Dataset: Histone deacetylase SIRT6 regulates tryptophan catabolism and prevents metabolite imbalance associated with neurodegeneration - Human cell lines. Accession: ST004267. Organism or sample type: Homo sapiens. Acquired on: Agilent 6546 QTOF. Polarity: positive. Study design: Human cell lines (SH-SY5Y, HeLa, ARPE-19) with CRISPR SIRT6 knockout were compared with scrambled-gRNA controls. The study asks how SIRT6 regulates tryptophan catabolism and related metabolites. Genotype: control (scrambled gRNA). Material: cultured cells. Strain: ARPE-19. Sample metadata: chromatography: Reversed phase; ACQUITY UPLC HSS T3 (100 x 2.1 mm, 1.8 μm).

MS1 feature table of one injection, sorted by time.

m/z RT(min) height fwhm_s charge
259.113 1.98 5.9e4 13 -
120.065 1.98 5.0e4 33 -
164.037 1.98 2.8e4 5 -
296.065 1.98 2.4e4 31 -
289.931 1.98 2.4e4 14 -
674.033 1.98 1.8e4 13 -
790.063 1.98 1.8e4 25 -
744.081 2.00 1.5e5 6 1
595.929 2.00 1.3e5 13 -
810.026 2.00 9.4e4 5 1
175.119 2.00 9.1e4 34 -
383.535 2.00 8.0e4 5 -
466.012 2.00 7.5e4 11 1
206.151 2.00 5.7e4 9 2
222.029 2.00 5.6e4 11 -
653.888 2.00 5.4e4 10 -
487.994 2.00 4.9e4 8 -
192.961 2.00 4.8e4 15 -
867.985 2.00 4.3e4 6 -
219.133 2.00 3.6e4 5 -
215.223 2.00 3.5e4 13 -
201.159 2.00 3.4e4 5 -
146.165 2.00 3.3e4 13 -
574.950 2.00 3.1e4 26 1
509.976 2.00 2.3e4 8 -
650.945 2.00 2.3e4 13 -
250.920 2.00 2.0e4 10 -
655.885 2.00 1.8e4 9 -
128.070 2.00 1.8e4 18 -
129.102 2.02 8.6e4 5 -
229.118 2.02 4.1e4 6 -
711.846 2.02 2.2e4 9 -
138.906 2.04 1.6e5 10 -
140.903 2.04 1.0e5 10 -
219.026 2.04 9.4e4 13 1
283.069 2.04 8.2e4 11 1
198.862 2.04 6.5e4 10 -
218.987 2.04 5.5e4 5 -
606.918 2.04 5.2e4 10 1
169.985 2.04 4.7e4 11 -
122.081 2.04 4.6e4 13 -
197.005 2.04 4.6e4 5 -
220.081 2.04 4.2e4 5 -
264.045 2.04 4.0e4 6 -
174.087 2.04 3.8e4 5 -
374.036 2.04 3.4e4 10 -
258.037 2.04 2.9e4 5 -
285.995 2.04 2.3e4 8 -
103.039 2.04 2.2e4 16 -
214.836 2.04 2.1e4 10 -
239.116 2.04 2.1e4 177 -
669.861 2.04 2.0e4 9 -
316.776 2.04 1.8e4 8 -
106.026 2.04 1.8e4 13 -
141.006 2.04 1.8e4 10 -
82.945 2.06 1.4e5 10 -
148.004 2.06 1.1e5 13 -
98.919 2.06 8.5e4 11 -
196.865 2.06 6.4e4 10 -
256.820 2.06 5.3e4 10 -
264.013 2.06 4.9e4 10 -
164.920 2.06 4.6e4 10 -
254.823 2.06 4.1e4 10 -
112.895 2.06 3.4e4 10 -
640.853 2.06 2.8e4 9 -
102.091 2.06 2.8e4 5 -
154.880 2.06 2.7e4 10 -
258.817 2.06 2.7e4 8 -
618.872 2.06 2.6e4 10 -
314.778 2.06 2.6e4 8 -
150.977 2.06 2.5e4 16 -
191.040 2.06 2.3e4 10 -
272.794 2.06 2.3e4 10 -
212.839 2.06 2.3e4 9 -
200.859 2.06 2.2e4 10 -
156.877 2.06 2.2e4 9 -
206.893 2.06 2.1e4 8 -
299.043 2.06 2.0e4 10 -
249.982 2.06 1.9e4 8 -
307.260 2.06 1.8e4 14 -
142.900 2.06 1.8e4 10 -
318.969 2.06 1.8e4 9 -
211.144 2.08 8.1e4 6 -
275.026 2.08 6.8e4 5 -
142.938 2.08 5.8e4 14 -
347.024 2.08 5.5e4 6 -
192.024 2.08 5.4e4 11 -
90.976 2.08 5.3e4 9 -
620.934 2.08 5.1e4 8 -
397.131 2.08 4.2e4 5 -
240.109 2.08 3.7e4 24 -
102.055 2.08 3.2e4 35 -
181.070 2.08 3.1e4 20 -
163.060 2.08 2.9e4 20 -
151.035 2.08 2.8e4 9 -
261.011 2.08 2.4e4 10 -
269.160 2.08 2.3e4 6 -
279.229 2.08 2.1e4 13 -
127.039 2.08 2.0e4 18 -
527.954 2.08 1.8e4 10 -
